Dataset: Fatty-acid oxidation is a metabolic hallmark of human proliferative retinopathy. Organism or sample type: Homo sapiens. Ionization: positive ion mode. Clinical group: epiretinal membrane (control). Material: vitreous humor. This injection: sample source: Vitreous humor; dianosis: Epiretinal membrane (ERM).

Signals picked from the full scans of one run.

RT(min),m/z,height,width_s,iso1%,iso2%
1.72,287.222,9.0e5,5,16,-
1.72,304.248,7.8e5,5,-,-
1.72,263.237,5.6e5,7,17,-
1.72,607.253,4.7e5,4,-,-
1.72,143.070,4.1e5,4,-,-
1.72,313.274,4.0e5,6,21,-
1.72,788.287,3.8e5,4,42,-
1.72,577.483,3.7e5,5,40,-
1.72,462.210,2.8e5,6,-,-
1.72,83.085,2.7e5,13,-,-
1.72,491.371,2.5e5,4,-,-
1.72,451.378,2.1e5,5,-,-
1.72,361.222,2.0e5,4,-,-
1.72,433.368,1.9e5,6,-,-
1.72,519.404,1.8e5,6,-,-
1.72,559.472,1.6e5,4,-,-
1.72,561.488,1.5e5,4,-,-
1.72,477.394,1.4e5,5,-,-
1.72,423.383,1.4e5,5,-,-
1.72,465.430,1.4e5,5,-,-
1.72,325.310,1.3e5,5,-,-
1.72,353.209,1.3e5,5,-,-
1.72,563.429,1.3e5,2,-,-
1.72,365.341,1.3e5,3,-,-
1.72,409.367,1.3e5,5,-,-
1.72,421.367,1.2e5,6,-,-
1.72,283.108,1.2e5,3,-,-
1.72,329.232,1.2e5,7,-,-
1.72,391.357,1.1e5,5,-,-
1.72,251.047,1.2e6,4,11,-
1.72,123.080,8.7e5,5,-,-
1.72,199.133,6.2e5,4,-,-
1.72,353.341,3.2e5,4,-,-
1.72,273.206,2.4e5,4,-,-
1.72,317.115,2.2e5,4,-,-
1.72,449.362,2.2e5,5,-,-
1.72,297.279,2.1e5,5,-,-
1.72,381.336,2.1e5,6,-,-
1.72,493.388,1.8e5,6,-,-
1.72,315.245,1.7e5,4,-,-
1.72,285.242,1.7e5,6,-,-
1.72,465.357,1.7e5,6,-,-
1.72,407.315,1.7e5,5,-,-
1.73,395.206,1.6e6,6,20,-
1.73,190.050,1.5e6,5,9,-
1.73,223.096,1.4e6,5,15,-
1.73,171.138,1.1e6,6,10,-
1.73,556.275,9.9e5,4,30,-
1.73,467.227,9.0e5,4,25,-
1.73,489.212,8.0e5,4,29,-
1.73,668.255,5.6e5,4,35,-
1.73,521.420,4.9e5,5,35,-
1.73,475.297,3.5e5,4,-,-
1.73,121.028,2.9e5,5,-,-
1.73,467.373,2.7e5,5,-,-
1.73,313.143,2.7e5,5,-,-
1.73,437.435,2.2e5,4,-,-
1.73,503.409,1.7e5,6,-,-
1.73,323.294,1.5e5,5,-,-
1.73,407.352,1.3e5,6,-,-
1.73,337.143,1.2e5,4,-,-
1.73,267.268,1.2e5,5,-,-
1.73,453.357,1.1e5,5,-,-
1.73,346.259,1.1e5,5,-,-
1.74,343.154,5.5e5,4,17,-
1.74,283.263,5.3e5,5,17,-
1.74,301.141,4.3e5,5,-,-
1.74,339.289,2.9e5,5,-,-
1.74,309.242,2.8e5,8,-,-
1.74,546.233,2.2e5,3,-,-
1.74,596.233,2.0e5,4,-,-
1.74,414.227,2.0e5,3,-,-
1.74,512.285,1.9e5,4,-,-
1.74,339.232,1.9e5,4,-,-
1.74,97.101,1.8e5,12,-,-
1.74,511.194,1.8e5,3,-,-
1.74,528.223,1.7e5,3,-,-
1.74,439.378,1.7e5,5,-,-
1.74,295.263,1.7e5,7,-,-
1.74,505.183,1.7e5,3,-,-
1.74,309.279,1.7e5,10,-,-
1.74,265.253,1.6e5,8,-,-
1.74,225.221,1.6e5,9,-,-
1.74,389.268,1.5e5,5,-,-
1.74,409.331,1.5e5,5,-,-
1.74,279.151,1.5e5,3,-,-
1.74,425.362,1.2e5,5,-,-
1.74,179.179,1.1e5,4,-,-
1.74,539.431,1.1e5,3,-,-
1.75,321.166,1.2e6,4,13,-
1.75,311.294,6.3e5,4,21,-
1.75,327.078,5.1e5,4,-,-
1.75,207.174,4.0e5,12,-,-
1.75,289.237,3.9e5,5,-,-
1.75,353.138,3.2e5,4,-,-
1.75,277.180,2.2e5,11,-,-
1.75,397.331,2.1e5,4,-,-
1.75,363.326,1.3e5,4,-,-
1.75,393.336,1.2e5,4,-,-
1.75,439.342,1.1e5,10,-,-
1.76,504.280,6.1e5,4,21,-
1.76,378.212,6.0e5,5,17,-
1.76,446.238,6.0e5,5,-,-
1.76,156.138,2.7e5,10,-,-
1.76,553.390,1.7e5,4,-,-
1.76,379.320,1.6e5,7,-,-
1.76,253.252,1.5e5,6,-,-
1.76,441.321,1.5e5,5,-,-
1.76,325.273,1.4e5,7,-,-
1.76,294.206,1.4e5,4,-,-
1.76,562.322,1.3e5,5,-,-
1.76,425.326,1.2e5,10,-,-
1.76,433.154,1.2e5,3,-,-
1.76,207.211,1.2e5,7,-,-
1.76,397.295,1.1e5,3,-,-
1.77,269.247,1.4e6,5,18,-
1.77,442.171,1.3e6,4,19,-
1.77,116.053,1.1e6,7,-,-
1.77,255.232,5.2e5,5,-,-
1.77,268.082,4.7e5,4,-,-
1.77,253.216,4.7e5,7,-,-
1.77,273.185,4.1e5,5,-,-
1.77,287.237,3.2e5,5,-,-
1.77,137.132,3.2e5,12,-,-
1.77,221.117,3.0e5,4,-,-
1.77,307.227,2.7e5,8,-,-
1.77,271.227,2.5e5,5,-,-
1.77,425.144,2.2e5,4,-,-
1.77,254.211,2.1e5,5,-,-
1.77,583.215,1.9e5,3,-,-
1.77,251.237,1.6e5,6,-,-
1.77,314.269,1.4e5,2,-,-
1.77,366.373,1.4e5,2,-,-
1.77,518.259,1.2e5,4,-,-
1.78,123.080,1.3e6,4,-,-
1.78,578.259,7.3e5,4,32,-
1.78,281.102,6.7e5,6,-,-
1.78,167.034,6.7e5,9,-,-
1.78,149.060,6.4e5,5,-,-
1.78,241.216,5.7e5,6,-,-
1.78,362.217,4.9e5,8,-,-
1.78,105.033,3.5e5,6,-,-
1.78,734.276,3.2e5,4,-,-
1.78,355.284,3.2e5,5,-,-
1.78,267.232,3.1e5,7,-,-
1.78,273.221,3.0e5,5,-,-
1.78,165.164,2.6e5,8,-,-
1.78,307.263,2.4e5,6,-,-
1.78,293.247,2.2e5,7,-,-
1.78,291.232,2.2e5,8,-,-
1.78,305.247,2.0e5,9,-,-
1.78,237.221,1.9e5,7,-,-
1.78,323.258,1.9e5,9,-,-
1.78,311.258,1.7e5,8,-,-
1.78,327.253,1.6e5,15,-,-
1.78,211.206,1.6e5,7,-,-
1.78,367.284,1.5e5,4,-,-
1.78,321.279,1.4e5,6,-,-
1.78,411.311,1.4e5,6,-,-
1.78,259.206,1.2e5,5,-,-
1.78,193.195,1.1e5,8,-,-
1.78,297.242,7.2e5,7,21,-
1.78,614.244,6.2e5,3,32,-
1.78,225.112,5.3e5,12,-,-
1.78,430.243,5.0e5,5,23,-
1.78,502.264,4.0e5,6,26,-
1.78,325.237,3.0e5,6,-,-
1.78,597.218,2.3e5,3,-,-
1.78,223.206,2.2e5,7,-,-
1.78,316.212,2.1e5,8,-,-
1.78,338.342,1.9e5,5,-,-
1.78,183.174,1.9e5,8,-,-
1.78,233.226,1.3e5,5,-,-
1.78,358.295,1.1e5,5,-,-
1.78,365.305,1.1e5,5,-,-
1.79,413.217,2.0e6,4,22,-
1.79,502.243,1.6e6,4,29,-
1.79,295.227,1.4e6,5,17,-
1.79,330.264,7.4e5,4,-,-
1.79,270.279,5.9e5,4,-,-
1.79,289.216,5.7e5,5,25,-
1.79,277.216,5.6e5,6,-,-
1.79,225.185,4.1e5,12,-,-
1.79,263.128,4.0e5,11,-,-
1.79,127.112,3.5e5,14,-,-
1.79,435.295,3.3e5,3,-,-
1.79,271.206,3.0e5,5,-,-
1.79,269.211,3.0e5,9,-,-
1.79,315.195,2.5e5,4,-,-
1.79,225.091,2.2e5,4,-,-
1.79,337.274,2.1e5,9,-,-
1.79,235.206,2.1e5,8,-,-
1.79,492.223,2.0e5,3,-,-
1.79,177.055,1.8e5,5,-,-
1.79,383.279,1.8e5,5,-,-
1.79,205.195,1.8e5,11,-,-
1.79,303.232,1.7e5,7,-,-
1.79,355.248,1.7e5,4,-,-
1.79,233.190,1.7e5,15,-,-
1.79,299.222,1.5e5,7,-,-
1.79,485.238,1.5e5,4,-,-
1.79,261.221,1.5e5,6,-,-
1.79,335.220,1.4e5,5,-,-
1.79,291.268,1.3e5,6,-,-
1.79,507.199,1.3e5,2,-,-
1.79,381.300,1.3e5,5,-,-
1.79,458.274,1.2e5,4,-,-
1.79,155.143,1.1e5,9,-,-
1.80,227.200,9.9e5,5,15,-
1.80,85.076,8.2e5,6,-,-
1.80,313.237,7.8e5,5,19,-
1.80,341.196,7.2e5,7,19,-
1.80,324.196,5.1e5,4,-,-
1.80,194.117,4.8e5,4,-,-
1.80,251.200,4.7e5,12,-,-
1.80,239.200,4.3e5,9,-,-
1.80,435.201,4.2e5,4,-,-
1.80,265.216,3.9e5,7,-,-
1.80,151.148,3.8e5,10,-,-
1.80,251.128,3.3e5,7,-,-
1.80,283.079,3.1e5,4,-,-
1.80,311.222,2.9e5,9,-,-
1.80,143.107,2.3e5,13,-,-
1.80,263.201,2.3e5,8,-,-
1.80,361.237,2.2e5,8,-,-
1.80,203.179,1.8e5,12,-,-
1.80,436.254,1.7e5,8,-,-
1.80,353.268,1.7e5,6,-,-
1.80,189.164,1.7e5,14,-,-
1.80,249.221,1.6e5,10,-,-
1.80,339.253,1.6e5,9,-,-
1.80,323.222,1.5e5,9,-,-
1.80,261.112,1.4e5,3,-,-
1.80,238.188,1.4e5,4,-,-
1.80,341.269,1.3e5,8,-,-
1.81,267.195,9.7e5,7,19,-
1.81,180.102,6.6e5,4,-,-
1.81,568.427,4.8e5,4,45,-
1.81,191.179,3.9e5,8,-,-
1.81,285.206,3.8e5,7,-,-
1.81,213.185,3.5e5,6,-,-
1.81,553.186,2.4e5,5,-,-
1.81,283.227,2.3e5,6,-,-
1.81,408.223,2.2e5,6,-,-
1.81,302.232,2.1e5,7,-,-
1.81,195.174,1.8e5,12,-,-
1.81,177.164,1.7e5,13,-,-
1.81,287.200,1.6e5,6,-,-
1.81,275.201,1.6e5,9,-,-
1.81,319.227,1.5e5,6,-,-
1.81,473.251,1.4e5,3,-,-
1.81,247.206,1.3e5,5,-,-
1.82,277.128,1.3e6,4,10,-
1.82,157.050,1.2e6,4,-,-
1.82,203.091,1.1e6,4,-,-
1.82,322.180,9.5e5,4,24,-
1.82,255.195,4.4e5,6,-,-
1.82,221.190,3.2e5,8,-,-
1.82,275.237,1.5e5,8,-,-
1.82,402.249,1.4e5,6,-,-
1.83,219.195,1.0e6,4,-,-
1.83,133.065,7.7e5,8,-,-
1.83,478.205,7.0e5,4,28,-
1.83,237.185,6.7e5,8,-,-
1.83,209.190,3.9e5,7,-,-
1.83,281.211,2.9e5,7,-,-
1.83,353.123,2.6e5,5,-,-
1.83,346.222,2.3e5,8,-,-
1.83,85.065,2.1e5,14,-,-
1.83,284.141,2.1e5,3,-,-
1.83,88.021,2.0e5,13,-,-
1.83,341.232,1.7e5,6,-,-
1.83,305.211,1.6e5,8,-,-
1.83,115.039,1.4e5,4,-,-
1.83,236.222,1.4e5,2,-,-
1.83,369.263,1.3e5,4,-,-
1.83,367.248,1.2e5,7,-,-
1.83,351.216,1.2e5,6,-,-
1.84,334.186,1.3e6,5,17,-
1.84,388.160,7.3e5,3,-,-
1.84,299.113,6.2e5,4,-,-
1.84,223.169,5.2e5,9,-,-
1.84,449.149,4.6e5,4,-,-
1.84,327.008,3.8e5,4,-,-
1.84,304.175,3.7e5,7,-,-
1.84,371.133,3.4e5,3,-,-
1.84,265.180,3.4e5,10,-,-
1.84,302.196,3.1e5,6,-,-
1.84,283.190,3.0e5,6,-,-
1.84,282.279,2.9e5,3,-,-
1.84,295.190,2.7e5,9,-,-
1.84,351.253,2.2e5,6,-,-
1.84,263.164,2.1e5,9,-,-
1.84,448.254,2.0e5,9,-,-
1.84,432.259,1.8e5,12,-,-
1.84,322.186,1.6e5,6,-,-
1.84,166.086,1.6e5,3,-,-
1.84,339.216,1.5e5,6,-,-
1.84,420.222,1.2e5,5,-,-
1.84,358.186,1.1e5,6,-,-
1.85,123.117,9.1e5,11,-,-
1.85,253.180,8.2e5,9,15,-
1.85,227.091,6.9e5,5,-,-
1.85,329.005,4.7e5,4,-,-
1.85,179.143,3.1e5,14,-,-
1.85,309.206,2.8e5,7,-,-
1.85,376.196,2.8e5,6,-,-
1.85,390.212,2.5e5,7,-,-
1.85,293.211,2.4e5,8,-,-
1.85,141.127,2.3e5,9,-,-
1.85,251.000,2.2e5,3,-,-
1.85,297.206,2.0e5,7,-,-
1.85,291.195,2.0e5,8,-,-
1.85,257.175,2.0e5,7,-,-
1.85,413.305,1.9e5,3,-,-
1.85,317.196,1.8e5,4,-,-
1.85,357.191,1.7e5,6,-,-
1.85,321.242,1.5e5,11,-,-
1.85,277.143,1.5e5,6,-,-
1.85,344.207,1.3e5,5,-,-
1.85,247.169,1.2e5,7,-,-
1.85,252.997,1.2e5,3,-,-
1.85,462.233,1.2e5,5,-,-
1.85,99.044,1.0e6,9,-,-
1.85,235.169,5.8e5,10,-,-
1.85,265.104,4.1e5,4,-,-
1.85,271.190,3.9e5,5,-,-
1.85,221.153,3.4e5,12,-,-
1.85,227.164,3.4e5,5,-,-
1.85,153.127,3.4e5,14,-,-
1.85,327.216,2.5e5,6,-,-
1.85,360.201,2.3e5,7,-,-
1.85,418.243,2.2e5,7,-,-
1.85,369.182,2.0e5,3,-,-
1.85,525.197,1.9e5,7,-,-
1.85,434.238,1.9e5,6,-,-
1.85,288.144,1.9e5,5,-,-
1.85,388.233,1.8e5,5,-,-
1.85,362.181,1.6e5,4,-,-
1.85,358.222,1.5e5,6,-,-
1.85,313.201,1.3e5,6,-,-
1.85,230.175,1.3e5,3,-,-
1.85,404.265,1.2e5,5,-,-
1.86,174.149,1.2e6,4,-,-
1.86,87.044,9.1e5,4,-,-
1.86,205.143,6.2e5,4,-,-
1.86,123.079,5.9e5,2,-,-
1.86,140.011,5.2e5,4,-,-
1.86,181.086,4.7e5,6,-,-
1.86,239.164,4.6e5,7,-,-
1.86,299.185,4.2e5,4,-,-
1.86,311.185,3.2e5,8,-,-
1.86,281.175,3.2e5,8,-,-
1.86,70.065,3.1e5,4,-,-
1.86,288.180,2.7e5,6,-,-
1.86,229.107,2.7e5,5,-,-
1.86,243.159,2.3e5,5,-,-
1.86,380.228,2.2e5,4,-,-
1.86,217.159,2.2e5,8,-,-
1.86,258.170,1.9e5,4,-,-
1.86,309.170,1.9e5,6,-,-
1.86,82.989,1.9e5,2,-,-
1.86,306.191,1.7e5,5,-,-
1.86,237.112,1.5e5,8,-,-
1.86,374.181,1.2e5,4,-,-
1.87,113.060,1.6e6,10,-,-
1.87,318.191,1.6e6,4,15,-
1.87,157.086,6.3e5,7,-,-
1.87,130.032,5.1e5,4,-,-
1.87,213.148,4.8e5,5,-,-
1.87,255.159,4.4e5,7,-,-
1.87,301.164,4.3e5,6,-,-
1.87,261.242,3.3e5,4,-,-
1.87,205.159,2.9e5,9,-,-
1.87,325.201,2.8e5,11,-,-
1.87,183.138,2.7e5,11,-,-
1.87,279.195,2.4e5,7,-,-
1.87,336.201,2.3e5,4,-,-
1.87,167.143,2.3e5,10,-,-
1.87,376.233,2.3e5,16,-,-
1.87,185.154,2.1e5,13,-,-
1.87,344.243,2.0e5,5,-,-
1.87,404.228,2.0e5,6,-,-
1.87,258.134,1.9e5,5,-,-
1.87,246.134,1.9e5,4,-,-
1.87,285.133,1.8e5,4,-,-
1.87,360.238,1.7e5,6,-,-
1.87,220.178,1.6e5,5,-,-
1.87,353.232,1.6e5,8,-,-
1.87,286.098,1.5e5,8,-,-
1.87,138.099,1.4e5,7,-,-
1.87,242.034,1.4e5,2,-,-
1.87,256.154,1.3e5,3,-,-
1.87,159.065,1.2e5,2,-,-
1.87,355.211,1.1e5,6,-,-
1.88,132.048,1.7e6,3,-,-
1.88,291.180,1.4e6,3,13,-
1.88,163.133,8.1e5,6,-,-
1.88,308.207,7.2e5,3,-,-
1.88,332.170,4.5e5,5,-,-
